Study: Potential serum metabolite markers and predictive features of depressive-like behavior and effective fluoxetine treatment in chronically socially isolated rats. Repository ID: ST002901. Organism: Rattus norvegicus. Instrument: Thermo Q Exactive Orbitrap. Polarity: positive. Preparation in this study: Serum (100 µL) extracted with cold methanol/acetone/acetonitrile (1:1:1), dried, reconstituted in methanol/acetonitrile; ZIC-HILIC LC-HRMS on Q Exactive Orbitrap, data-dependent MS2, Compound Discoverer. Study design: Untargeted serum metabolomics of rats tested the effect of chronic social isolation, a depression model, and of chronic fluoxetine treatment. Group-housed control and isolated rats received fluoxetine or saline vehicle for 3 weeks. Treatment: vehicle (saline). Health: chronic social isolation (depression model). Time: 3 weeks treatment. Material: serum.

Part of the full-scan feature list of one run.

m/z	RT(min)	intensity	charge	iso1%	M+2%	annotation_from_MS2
242.0112	5.70	2.6e6	1	9	4	C9H8NO5S+
426.3569	5.81	9.2e6	1	26	-	CAR 18:1, C25H47NO4 [M+H]+
428.3727	5.81	4.3e6	1	27	4
424.3410	5.87	7.5e6	1	25	-	C25H46NO4+
328.1381	5.87	3.5e6	1	15	1	C15H22NO7+
400.3410	5.92	1.2e7	1	24	3	C23H46NO4+
398.3252	5.92	1.9e6	1	24	-	C23H44NO4+
253.0999	5.98	2.1e8	1	12	5	C12H17N2O2S+
102.1275	5.98	4.6e6	1	7	-
147.0913	5.98	1.9e6	1	10	-
83.0601	6.03	1.0e8	1	5	-
81.0446	6.03	7.0e6	-	-	-	C4H5N2+
95.0602	6.03	2.9e6	-	-	-	C5H7N2+
370.2939	6.03	2.5e6	1	22	-
219.0969	6.03	2.2e6	1	9	-	C8H15N2O5+
294.1537	6.09	2.0e7	1	13	2
372.3096	6.09	7.9e6	1	22	3	CAR 14:0, C21H41NO4 [M+H]+
144.9818	6.09	2.4e6	-	-	-
344.2784	6.20	4.3e6	1	21	2
252.0779	6.25	3.8e7	1	14	32	C13H15ClNO2+
83.0602	6.42	1.1e8	1	5	-
209.0723	6.42	7.3e6	1	12	34
254.0935	6.48	4.0e7	-	-	-	C13H17ClNO2+
256.0905	6.48	1.3e7	1	15	1
226.0988	6.48	6.3e6	1	13	31
238.0624	6.53	1.6e7	1	12	33	C12H13ClNO2+
193.0411	6.53	4.0e6	1	13	30	C11H10ClO+
221.0359	6.53	3.0e6	1	15	30	C12H10ClO2+
240.0781	6.64	3.0e8	1	13	32	C12H15ClNO2+
83.0601	6.64	1.6e8	1	5	-
195.0567	6.64	2.2e7	1	11	30	C11H12ClO+
177.0462	6.64	1.6e7	1	11	29	C11H10Cl+
205.0410	6.64	1.4e7	1	12	31
223.0515	6.64	9.1e6	1	12	28	C12H12ClO2+
166.0719	6.64	8.8e6	1	6	9
151.0306	6.64	6.0e6	1	9	31	C9H8Cl+
166.0415	6.64	5.8e6	1	9	29	C9H9ClN+
125.0150	6.64	5.6e6	1	7	30	C7H6Cl+
61.0398	6.64	5.3e6	-	-	-
222.0675	6.64	5.1e6	1	11	27	C12H13ClNO+
142.0774	6.64	4.2e6	1	11	3
138.9942	6.64	3.6e6	1	8	24
163.0305	6.64	3.4e6	1	10	31	C10H8Cl+
115.0540	6.64	2.4e6	1	11	-
74.0599	6.64	2.4e6	1	4	-
141.0695	6.64	2.4e6	1	14	-	C11H9+
288.2159	6.64	2.3e6	-	-	-
236.0831	6.64	2.0e6	1	15	27	C13H15ClNO+
181.0410	6.64	1.8e6	1	12	31
300.2887	6.69	1.4e7	1	20	-
282.2782	6.69	7.0e6	1	19	-
81.0446	6.69	6.2e6	1	6	2	C4H5N2+
104.1068	6.69	1.9e6	-	-	-	C5H14NO [M]+
156.1380	6.75	2.7e6	1	9	-
750.5408	6.86	2.3e6	1	47	-
60.0445	6.86	1.7e6	-	-	-
83.0602	6.91	1.5e8	1	5	-
61.0398	6.91	5.1e6	-	-	-
280.1382	6.91	3.4e6	1	12	-	C11H22NO7+
302.3044	6.91	2.5e6	-	-	-
752.5560	6.91	2.1e6	1	51	-
260.1849	7.02	2.3e6	1	15	-
242.0934	7.08	1.4e7	1	14	32
207.0567	7.08	2.3e6	1	13	30
61.0398	7.14	5.2e6	-	-	-
744.5517	7.14	2.5e6	1	44	19
716.5206	7.14	2.1e6	1	42	-	PE 34:2, C39H74NO8P [M+H]+
83.0602	7.19	1.7e8	1	0	-
81.0447	7.19	6.3e6	-	-	-	C4H5N2+
279.1695	7.19	2.7e6	-	-	-
144.9819	7.19	2.3e6	-	-	-
192.1591	7.19	2.2e6	1	10	-	Triisopropanolamine, C9H21NO3 [M+H]+
74.0963	7.19	2.2e6	1	5	-
60.0446	7.19	2.1e6	-	-	-
246.1694	7.25	5.8e7	1	12	1
142.1224	7.25	8.1e6	1	8	-	C8H16NO+
61.0398	7.25	5.4e6	-	-	-
267.1154	7.25	4.7e6	1	12	4
116.1068	7.30	1.7e7	1	6	-	C6H14NO+
132.1017	7.35	2.8e6	-	-	-
245.1854	7.35	2.0e6	1	10	-
81.0448	7.41	4.5e6	-	-	-	C4H5N2+
232.1539	7.52	9.9e7	1	12	1	C11H22NO4+
173.0918	7.57	2.8e6	1	7	-
104.1068	7.63	3.4e6	1	5	-
100.0755	7.69	5.8e6	1	10	-
269.0948	7.69	2.8e6	1	12	-	C12H17N2O3S+
86.0962	7.69	2.4e6	1	5	-	C5H12N+
202.1071	7.74	5.7e6	1	9	-	C9H16NO4+
61.0398	7.79	4.4e6	-	-	-
130.1224	7.79	2.0e6	1	7	-
464.3128	7.85	2.8e7	-	-	-
466.3286	7.85	1.6e7	-	-	-
132.1017	7.85	4.4e6	-	-	-
226.0815	7.85	4.3e6	1	10	-	C9H12N3O4+
438.2970	7.91	1.6e7	-	-	-	C21H44NO6P [M+H]+
462.2967	7.91	5.8e6	-	-	-
218.1384	7.96	2.0e8	1	11	1
502.2915	7.96	9.7e6	1	25	-
338.0861	7.96	2.3e6	1	20	-
343.2945	7.96	1.7e6	1	22	-	Lauramidopropyl betaine, C19H38N2O3 [M+H]+
83.0602	8.01	1.7e8	1	0	-	C4H7N2+
482.3232	8.01	4.5e7	1	25	4
480.3077	8.01	1.6e7	1	26	-
478.2919	8.01	1.4e7	1	23	-	C23H45NO7P+
229.1540	8.01	3.9e6	-	-	-	C11H21N2O3+
454.2919	8.07	4.0e7	1	23	3	LPE 16:0, C21H44NO7P [M+H]+
207.1124	8.07	2.1e7	-	-	-	C11H15N2O2+
173.1282	8.13	7.1e7	-	-	-	C8H17N2O2+
167.0924	8.13	1.1e7	-	-	-	C7H11N4O+
72.0807	8.13	8.4e6	-	-	-
83.0602	8.18	1.5e8	1	0	-	C4H7N2+
830.5677	8.18	1.9e7	1	49	25
546.2815	8.18	4.7e6	1	29	4
810.5996	8.24	1.3e8	1	49	14	PC 38:4, C46H84NO8P [M+H]+
808.5831	8.24	5.0e7	1	49	-
806.5679	8.24	4.0e7	1	50	-	PC 38:6, C46H80NO8P [M+H]+
834.5981	8.24	1.7e7	1	51	-	C48H85NO8P+
836.6126	8.24	1.0e7	1	45	26
796.5828	8.24	4.7e6	1	52	-	C45H83NO8P+
824.6134	8.24	2.5e6	-	-	-
766.5725	8.24	2.4e6	-	-	-
782.5687	8.30	1.0e8	1	48	-
126.0660	8.30	5.0e6	-	-	-	5-methylcytosine, C5H7N3O [M+H]+
794.6036	8.30	2.5e6	1	52	-
780.5520	8.30	2.2e6	1	50	-
826.5921	8.30	1.9e6	1	56	16
786.5986	8.35	9.6e7	1	48	14	PC 36:2, C44H84NO8P [M+H]+
784.5812	8.35	4.5e7	1	46	-
166.0851	8.35	1.4e7	-	-	-
756.5519	8.35	6.1e6	1	45	-
772.5825	8.35	5.2e6	1	50	20	C43H82NO8P [M+H]+
798.5618	8.35	3.3e6	1	57	-
768.5874	8.35	3.1e6	1	51	-
800.6133	8.35	1.8e6	1	47	-
758.5681	8.41	2.0e8	1	46	30	PC 34:2, C42H80NO8P [M+H]+
732.5516	8.41	6.9e6	1	40	-
76.0755	8.41	5.6e6	-	-	-
744.5519	8.41	5.3e6	1	53	-
730.5358	8.41	4.0e6	1	53	-
104.1067	8.46	7.3e8	1	6	-
120.0805	8.46	2.0e8	1	9	-	C8H10N+
176.1130	8.46	3.6e7	-	-	-
734.5672	8.46	2.9e7	1	42	10
167.0891	8.46	2.3e7	-	-	-
118.0648	8.46	1.2e7	-	-	-
746.6032	8.46	3.8e6	1	54	11
60.0809	8.46	3.4e6	-	-	-
706.5361	8.46	2.7e6	-	-	-
720.5513	8.46	2.6e6	1	32	-
175.1096	8.46	2.6e6	-	-	-
802.5927	8.46	2.0e6	1	57	-
166.0805	8.46	2.0e6	-	-	-
774.5617	8.52	5.6e6	1	52	15
105.1038	8.52	2.9e6	-	-	-
720.5871	8.52	2.3e6	1	47	-
132.1015	8.57	2.8e8	1	1	2	C6H14NO2+
204.1226	8.57	2.4e8	1	10	1	Acetylcarnitine, C9H17NO4 [M+H]+
86.0961	8.57	4.0e7	-	-	-
61.0398	8.57	3.1e6	-	-	-
86.0962	8.63	1.4e8	1	5	-
133.1049	8.63	6.7e7	1	2	1
159.1124	8.63	1.2e7	1	8	-	C7H15N2O2+
209.0914	8.63	1.0e7	-	-	-	Kynurenine, C10H12N2O3 [M+H]+
132.1068	8.63	5.0e6	-	-	-
132.1058	8.63	2.8e6	-	-	-
132.0960	8.63	2.4e6	-	-	-
138.1153	8.63	2.4e6	-	-	-
132.0942	8.63	2.1e6	-	-	-
173.1280	8.63	1.9e6	-	-	-
115.0693	8.68	1.9e7	1	6	-
115.0630	8.68	4.5e6	-	-	-
114.0703	8.68	2.2e6	-	-	-
112.0503	8.74	3.0e8	1	5	-
228.0972	8.74	6.2e7	-	-	-	Deoxycytidine, C9H13N3O4 [M+H]+
341.1558	8.74	4.7e7	-	-	-
238.0985	8.74	8.5e6	1	13	33	Ketamine, C13H16ClNO [M+H]+
805.6190	8.74	2.1e6	-	-	-
809.6503	8.79	3.0e6	1	50	-
224.0830	8.79	1.9e6	1	16	43	C12H15ClNO+
813.6816	8.85	3.1e7	1	52	24	C47H94N2O6P+
811.6661	8.85	1.7e7	1	54	-	SM 42:3;O2, C47H91N2O6P [M+H]+
92.1100	8.85	8.4e6	-	-	-
785.6504	8.85	3.8e6	1	49	-
799.6660	8.85	2.2e6	1	49	-	C46H91N2O6P [M+H]+
731.6036	8.91	4.0e6	1	44	-	C41H84N2O6P+
787.6656	8.91	3.2e6	1	44	14
801.6811	8.91	2.2e6	1	50	16
729.5879	8.91	2.0e6	1	49	-
159.0908	8.91	1.9e6	-	-	-	C10H11N2+
147.1205	8.91	1.9e6	-	-	-
188.0701	8.96	3.9e8	1	12	-
205.0966	8.96	3.4e8	1	12	-	C11H13N2O2+
83.0601	8.96	1.4e8	-	-	-
703.5731	8.96	8.5e7	1	41	-
146.0596	8.96	3.4e7	-	-	-
126.0659	8.96	2.6e7	-	-	-
118.0648	8.96	2.5e7	-	-	-	C8H8N+
144.0804	8.96	2.1e7	-	-	-	C10H10N+
258.1075	8.96	1.8e7	-	-	-
